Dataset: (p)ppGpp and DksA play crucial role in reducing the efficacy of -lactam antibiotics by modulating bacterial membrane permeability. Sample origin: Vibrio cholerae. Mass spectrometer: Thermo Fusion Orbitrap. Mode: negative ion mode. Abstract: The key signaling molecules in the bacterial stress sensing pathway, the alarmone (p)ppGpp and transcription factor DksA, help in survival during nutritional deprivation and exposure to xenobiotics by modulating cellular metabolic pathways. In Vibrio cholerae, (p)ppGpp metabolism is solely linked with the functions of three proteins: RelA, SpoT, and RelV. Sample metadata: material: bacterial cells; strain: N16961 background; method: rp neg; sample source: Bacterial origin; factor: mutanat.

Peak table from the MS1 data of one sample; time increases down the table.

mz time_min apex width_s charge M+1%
199.0976 2.53 4.4e3 111 - -
303.0182 2.53 3.9e3 9 - -
94.9948 2.53 3.2e3 18 - -
477.9542 2.56 1.1e4 14 - -
407.8982 2.56 6.4e3 11 - -
91.2348 2.56 5.4e3 21 - -
209.0043 2.56 3.3e3 19 - -
190.0180 2.59 1.0e4 11 - -
240.9027 2.59 6.3e3 78 - -
288.1205 2.59 3.7e3 12 - -
244.8846 2.59 2.8e3 30 - -
134.0471 2.62 2.7e4 28 - -
245.8949 2.62 1.7e4 11 - -
90.9932 2.62 1.6e4 16 - -
88.9879 2.62 1.3e4 106 - -
248.8872 2.62 4.1e3 42 - -
130.9440 2.62 3.1e3 16 - -
292.8702 2.62 2.7e3 16 - -
146.9232 2.65 2.9e4 81 - -
224.9214 2.65 2.1e4 166 - -
424.8183 2.65 9.2e3 60 - -
220.1469 2.65 8.2e3 101 - -
327.8594 2.65 5.0e3 163 - -
246.8645 2.65 4.4e3 67 - -
157.8629 2.65 4.3e3 80 - -
174.8871 2.65 3.5e3 30 - -
85.0293 2.65 3.1e3 25 - -
213.8830 2.65 2.8e3 14 - -
235.9606 2.65 2.7e3 19 - -
223.9022 2.65 2.7e3 14 - -
196.9219 2.65 2.6e3 11 - -
128.9594 2.68 2.1e4 122 - -
210.9497 2.68 1.0e4 111 - -
217.1194 2.68 9.8e3 9 - -
91.2350 2.68 6.1e3 9 - -
114.9896 2.68 5.7e3 69 - -
159.8938 2.68 4.6e3 88 - -
173.1183 2.68 4.0e3 12 - -
233.9470 2.68 4.0e3 27 - -
228.9634 2.68 3.4e3 48 - -
228.9603 2.71 2.1e4 159 - -
72.9929 2.71 2.0e4 159 - -
140.9859 2.71 1.1e4 172 - -
456.9904 2.71 6.5e3 9 - -
410.9850 2.71 5.3e3 7 - -
264.9811 2.71 5.3e3 7 - -
244.9856 2.71 4.5e3 48 - -
346.0056 2.71 4.0e3 7 - -
385.8679 2.71 3.9e3 23 - -
334.8803 2.71 3.7e3 27 - -
321.0154 2.73 2.5e4 11 - -
150.9827 2.73 1.8e4 120 - -
276.0177 2.73 1.7e4 9 - -
342.9973 2.73 1.4e4 12 - -
278.0182 2.73 1.2e4 9 - -
389.0029 2.73 1.2e4 9 - -
324.9924 2.73 7.4e3 7 - -
370.9978 2.73 7.3e3 7 - -
245.1144 2.73 7.2e3 14 - -
317.0210 2.73 5.5e3 9 - -
183.9131 2.73 4.2e3 50 - -
179.0349 2.73 3.5e3 18 - -
139.0036 2.73 3.5e3 12 - -
311.8520 2.73 3.5e3 27 - -
136.8944 2.73 3.4e3 11 - -
266.8509 2.73 3.2e3 42 - -
182.9546 2.73 3.1e3 23 - -
117.9285 2.76 3.9e4 12 - -
201.9061 2.76 9.6e3 161 - -
130.0872 2.76 4.5e3 23 - -
192.9589 2.76 4.2e3 21 - -
269.9066 2.76 3.9e3 53 - -
142.9961 2.79 1.1e4 104 - -
136.8627 2.79 6.9e3 9 - -
404.1312 2.79 5.0e3 12 - -
357.8730 2.79 4.8e3 71 - -
395.9086 2.79 3.6e3 23 - -
343.9062 2.79 3.4e3 37 - -
158.0457 2.79 3.2e3 16 - -
321.0496 2.82 1.8e4 18 - -
200.0564 2.82 1.5e4 16 - -
277.8769 2.82 8.7e3 147 - -
135.0310 2.82 7.2e3 28 - -
258.1461 2.82 5.9e3 9 - -
186.9294 2.82 4.5e3 113 - -
94.9248 2.82 3.3e3 42 - -
169.0869 2.82 3.1e3 18 - -
242.0106 2.85 2.0e4 11 - -
297.0859 2.85 1.3e4 11 - -
185.8657 2.85 6.9e3 67 - -
488.8288 2.85 6.7e3 78 - -
231.1351 2.85 6.5e3 7 - -
269.8451 2.85 6.4e3 39 - -
186.8976 2.85 5.3e3 78 - -
297.8619 2.85 3.9e3 30 - -
342.8250 2.85 3.5e3 27 - -
255.9196 2.85 2.8e3 32 - -
174.0230 2.88 2.9e4 11 - -
279.0600 2.88 2.4e4 16 - -
245.8949 2.88 1.7e4 46 - -
259.0009 2.88 8.2e3 12 - -
355.9951 2.88 7.7e3 14 - -
159.8785 2.88 5.9e3 80 - -
130.0331 2.88 5.1e3 9 - -
173.1182 2.88 4.4e3 35 - -
291.8837 2.88 4.2e3 53 - -
387.8756 2.88 4.1e3 53 - -
258.0753 2.88 3.9e3 12 - -
191.9313 2.88 3.3e3 23 - -
341.0306 2.88 3.3e3 9 - -
197.8079 2.91 3.5e4 58 - -
132.8677 2.91 3.3e4 32 - -
199.8050 2.91 1.7e4 37 - -
239.0674 2.91 1.3e4 14 - -
357.0032 2.91 5.7e3 12 - -
222.8299 2.91 5.1e3 51 - -
153.8685 2.91 4.8e3 39 - -
112.0038 2.91 4.1e3 35 - -
369.8438 2.91 4.0e3 16 - -
377.9770 2.91 3.8e3 12 - -
395.8648 2.91 3.7e3 23 - -
250.9210 2.91 3.4e3 25 - -
194.8557 2.91 3.3e3 35 - -
92.0097 2.91 3.3e3 25 - -
318.9457 2.91 3.2e3 7 - -
613.1523 2.91 3.1e3 23 - -
91.0143 2.94 1.7e4 23 - -
103.0399 2.94 1.5e4 48 - -
347.0475 2.94 1.0e4 14 - -
126.8808 2.94 4.8e3 78 - -
156.8947 2.94 3.9e3 16 - -
235.9088 2.94 3.9e3 14 - -
133.0505 2.97 3.9e4 9 - -
325.0655 2.97 1.7e4 16 - -
90.9954 2.97 1.2e4 18 - -
342.0556 2.97 1.1e4 14 - -
320.9039 2.97 7.3e3 83 - -
315.0368 2.97 5.6e3 12 - -
283.9134 2.97 4.9e3 58 - -
415.0350 2.97 4.8e3 11 - -
94.9948 2.97 4.2e3 27 - -
165.8943 2.97 3.6e3 42 - -
88.0120 2.97 2.9e3 16 - -
384.8626 2.97 2.3e3 12 - -
350.0761 3.00 1.2e4 19 - -
205.0354 3.00 7.1e3 14 - -
169.8336 3.00 5.2e3 18 - -
141.0192 3.00 4.0e3 16 - -
91.2343 3.00 3.3e3 18 - -
374.9067 3.00 2.6e3 16 - -
174.8871 3.00 2.4e3 19 - -
252.9968 3.03 2.0e4 7 - -
261.8926 3.03 1.5e4 9 - -
215.8869 3.03 1.5e4 7 - -
281.9502 3.03 1.0e4 9 - -
235.9446 3.03 1.0e4 7 - -
225.9158 3.03 8.4e3 14 - -
251.8637 3.03 8.3e3 9 - -
253.8607 3.03 8.2e3 7 - -
271.9213 3.03 8.1e3 11 - -
217.8839 3.03 7.8e3 9 - -
311.8751 3.03 7.5e3 12 - -
90.7736 3.03 4.7e3 28 - -
361.8724 3.03 4.5e3 69 - -
313.8720 3.03 3.8e3 9 - -
159.8867 3.03 3.4e3 14 - -
212.8846 3.03 3.3e3 34 - -
633.1272 3.06 2.2e4 16 1 23
263.8896 3.06 1.1e4 7 - -
162.0421 3.06 8.7e3 7 - -
141.8679 3.06 7.7e3 81 - -
224.8270 3.06 5.1e3 41 - -
153.8999 3.06 4.8e3 73 - -
376.0665 3.06 4.3e3 16 - -
595.6636 3.06 3.9e3 19 - -
330.8993 3.06 3.7e3 53 - -
190.8884 3.06 3.3e3 14 - -
117.9285 3.09 3.5e4 27 - -
82.9717 3.09 3.2e4 27 - -
134.0471 3.09 3.0e4 50 - -
421.8837 3.09 6.3e3 78 - -
257.0305 3.09 5.9e3 19 - -
655.1090 3.09 5.5e3 16 - -
214.8926 3.09 4.9e3 30 - -
232.9148 3.09 4.8e3 110 - -
438.8739 3.09 3.2e3 44 - -
342.9477 3.09 2.9e3 9 - -
136.8630 3.12 9.7e3 21 - -
91.2349 3.12 8.3e3 28 - -
143.8650 3.12 4.7e3 27 - -
246.0621 3.12 4.0e3 11 - -
111.0086 3.12 3.8e3 35 - -
359.8712 3.12 3.5e3 19 - -
165.9291 3.12 3.4e3 9 - -
200.0631 3.12 3.2e3 11 - -
329.8387 3.12 2.7e3 25 - -
85.0293 3.12 2.6e3 19 - -
371.9012 3.15 2.9e4 81 - -
218.0670 3.15 7.3e3 12 - -
182.9193 3.15 5.5e3 78 - -
107.9936 3.15 3.7e3 44 - -
363.8930 3.15 3.3e3 12 - -
140.0352 3.15 3.3e3 16 - -
410.8125 3.15 2.9e3 11 - -
126.0195 3.15 2.8e3 27 - -
218.0493 3.18 2.3e4 11 - -
127.0148 3.18 1.8e4 432 - -
207.9187 3.18 1.8e4 173 - -
370.8864 3.18 6.0e3 41 - -
174.0593 3.18 5.9e3 9 - -
492.8057 3.18 5.9e3 65 - -
263.9556 3.18 5.3e3 34 - -
246.9653 3.18 4.5e3 65 - -
282.8803 3.18 3.7e3 16 - -
385.8678 3.18 3.6e3 30 - -
195.8108 3.21 2.6e4 50 - -
209.8338 3.21 1.7e4 80 - -
91.0140 3.21 1.4e4 21 - -
187.8735 3.21 9.9e3 76 - -
337.0445 3.21 9.8e3 12 - -
311.0999 3.21 8.4e3 16 - -
392.8685 3.21 6.3e3 62 - -
209.9354 3.21 4.9e3 50 - -
199.0724 3.21 4.0e3 11 - -
235.9604 3.21 3.7e3 14 - -
191.9313 3.21 3.3e3 7 - -
119.9468 3.24 3.7e4 145 - -
127.8701 3.24 1.2e4 78 - -
209.9491 3.24 1.1e4 81 - -
163.8468 3.24 7.2e3 78 - -
166.9243 3.24 6.3e3 142 - -
343.8937 3.24 6.2e3 65 - -
203.8444 3.24 5.5e3 42 - -
232.1192 3.24 5.1e3 14 - -
234.8558 3.24 4.8e3 65 - -
456.8788 3.24 4.0e3 18 - -
174.0019 3.24 3.9e3 57 - -
574.7600 3.24 3.2e3 34 - -
257.9187 3.24 3.2e3 16 - -
138.9067 3.24 3.0e3 23 - -
156.8947 3.24 2.9e3 34 - -
292.9090 3.27 9.0e3 74 - -
90.9943 3.27 8.4e3 23 - -
167.8366 3.27 6.5e3 64 - -
177.8447 3.27 4.9e3 35 - -
343.8673 3.27 4.9e3 60 - -
130.0872 3.27 3.2e3 19 - -
161.8940 3.27 3.1e3 12 - -
172.0978 3.27 2.9e3 30 - -
528.8434 3.27 2.8e3 12 - -
155.0349 3.27 2.6e3 12 - -
132.8677 3.30 3.1e4 39 - -
128.9594 3.30 2.3e4 37 - -
237.9078 3.30 5.6e3 78 - -
323.9095 3.30 5.0e3 71 - -
249.0915 3.30 4.7e3 7 - -
322.8869 3.30 4.6e3 21 - -
196.9439 3.30 3.9e3 32 - -
325.9064 3.30 3.4e3 28 - -
273.8842 3.30 3.3e3 39 - -
343.9063 3.30 3.0e3 30 - -
385.8737 3.30 2.7e3 14 - -
117.9357 3.30 2.6e3 11 - -
125.0355 3.32 1.3e4 11 - -
259.9339 3.32 1.2e4 50 - -
177.0404 3.32 4.9e3 81 - -
253.8269 3.32 4.5e3 83 - -
124.8944 3.32 3.6e3 18 - -
186.9339 3.32 3.4e3 46 - -
214.9535 3.32 3.1e3 14 - -
110.9851 3.32 3.1e3 12 - -
368.9996 3.32 2.9e3 7 - -
95.0249 3.32 2.9e3 27 - -
127.0763 3.32 2.9e3 11 - -
213.1133 3.32 2.8e3 14 - -
335.8911 3.35 2.1e4 85 - -
223.8395 3.35 7.1e3 152 - -
396.8914 3.35 6.1e3 81 - -
261.8134 3.35 4.0e3 55 - -
387.1147 3.35 3.9e3 67 - -
192.9589 3.35 3.8e3 50 - -
240.9288 3.35 3.7e3 35 - -
284.8382 3.35 3.6e3 30 - -
316.8748 3.35 3.4e3 28 - -
463.8962 3.35 2.9e3 12 - -
91.0142 3.38 1.8e4 27 - -
443.8655 3.38 9.8e3 67 - -
123.0086 3.38 7.3e3 294 - -
148.0613 3.38 7.1e3 18 - -
460.8559 3.38 5.0e3 42 - -
462.8788 3.38 4.1e3 44 - -
263.9555 3.38 3.6e3 32 - -
231.1351 3.38 3.3e3 7 - -
223.9022 3.38 3.2e3 41 - -
227.9669 3.38 3.0e3 11 - -
366.8699 3.38 2.6e3 12 - -
231.9436 3.41 5.9e3 76 - -
362.9411 3.41 5.5e3 41 - -
213.0041 3.41 4.8e3 14 - -
217.8501 3.41 4.5e3 60 - -
469.9132 3.41 4.4e3 41 - -
377.0055 3.41 2.5e3 14 - -
388.8915 3.44 8.4e3 12 - -
306.9194 3.44 8.2e3 55 - -
365.8891 3.44 5.4e3 27 - -
433.8726 3.44 4.3e3 25 - -
391.9003 3.44 4.2e3 9 - -
369.8440 3.44 4.1e3 34 - -
507.8759 3.44 4.1e3 64 - -
247.8849 3.44 3.8e3 19 - -
152.9253 3.44 3.8e3 14 - -
304.9143 3.44 3.7e3 12 - -
414.7897 3.44 3.5e3 18 - -
112.0038 3.44 3.3e3 32 - -
311.8521 3.44 3.2e3 12 - -
182.9547 3.44 3.1e3 23 - -
382.8393 3.44 2.5e3 12 - -
119.9468 3.47 3.7e4 9 - -
375.8781 3.47 1.6e4 78 - -
161.8498 3.47 9.3e3 44 - -
439.8886 3.47 7.9e3 67 - -
114.9897 3.47 6.5e3 74 - -
257.9549 3.47 4.8e3 35 - -
158.8466 3.47 4.6e3 78 - -
286.9084 3.47 4.6e3 83 - -
313.9380 3.47 3.4e3 14 - -
363.8931 3.47 3.2e3 19 - -
221.8425 3.50 3.4e4 83 - -
302.8990 3.50 7.3e3 25 - -
181.9472 3.50 4.0e3 21 - -
389.0792 3.50 3.9e3 27 - -
159.8937 3.50 3.8e3 44 - -
344.9793 3.50 2.9e3 14 - -
90.9926 3.53 1.9e4 9 - -
219.8627 3.53 8.5e3 55 - -
163.9287 3.53 6.6e3 85 - -
320.8865 3.53 6.0e3 101 - -
263.8557 3.53 4.1e3 37 - -
195.8552 3.53 3.9e3 34 - -
190.8883 3.53 3.6e3 35 - -
118.9326 3.53 3.4e3 14 - -
158.0458 3.53 3.3e3 37 - -
267.8481 3.56 2.9e4 81 - -
128.9594 3.56 2.4e4 18 - -
188.0564 3.56 1.8e4 9 - -
418.0595 3.56 1.7e4 7 - -
318.0612 3.56 1.3e4 7 - -
170.0458 3.56 1.3e4 7 - -
340.0432 3.56 1.1e4 7 - -
283.0817 3.56 8.3e3 7 - -
91.2350 3.56 6.0e3 9 - -
233.9469 3.56 4.3e3 39 - -
391.8880 3.56 4.3e3 64 - -
475.8375 3.56 3.6e3 23 - -
340.9934 3.56 3.6e3 12 - -
514.8936 3.56 3.4e3 25 - -
411.8813 3.59 7.1e3 34 - -
384.8624 3.59 3.8e3 35 - -
290.0632 3.62 3.7e4 7 - -
316.9481 3.62 2.2e4 80 - -
395.9088 3.62 6.2e3 51 - -
256.8220 3.62 5.7e3 44 - -
181.9174 3.62 4.8e3 104 - -
680.1007 3.62 4.7e3 50 - -
106.9435 3.62 4.4e3 14 - -
209.9269 3.62 3.0e3 18 - -
183.0663 3.62 2.9e3 16 - -
117.9285 3.65 3.5e4 25 - -
82.9717 3.65 3.4e4 37 - -
689.0880 3.65 2.8e4 23 1 32
533.1740 3.65 1.4e4 7 - -
326.9036 3.65 1.4e4 83 - -
317.0992 3.65 1.3e4 7 - -
225.9267 3.65 5.3e3 80 - -
365.8494 3.65 4.5e3 58 - -
556.8162 3.65 4.1e3 35 - -
141.0189 3.65 3.9e3 27 - -
393.8496 3.65 3.7e3 16 - -
201.1132 3.65 3.6e3 55 - -
155.0348 3.65 3.2e3 14 - -
246.9264 3.65 2.9e3 14 - -
116.0351 3.68 3.2e4 129 - -
258.9161 3.68 1.9e4 127 - -
298.0699 3.68 1.6e4 7 - -
333.9383 3.68 1.1e4 71 - -
163.0399 3.68 6.8e3 21 - -
146.9336 3.68 4.9e3 170 - -
248.8872 3.68 4.7e3 19 - -
303.8962 3.68 4.2e3 11 - -
125.0242 3.68 2.9e3 28 - -
242.9437 3.71 3.4e4 122 - -
275.1250 3.71 8.1e3 7 - -
325.9012 3.71 7.5e3 78 - -
174.0019 3.71 6.0e3 16 - -
178.9489 3.71 6.0e3 35 - -
446.9060 3.71 5.4e3 51 - -
199.8869 3.71 4.8e3 18 - -
220.8452 3.71 4.1e3 35 - -
257.9190 3.71 3.8e3 32 - -
222.8299 3.71 3.7e3 11 - -
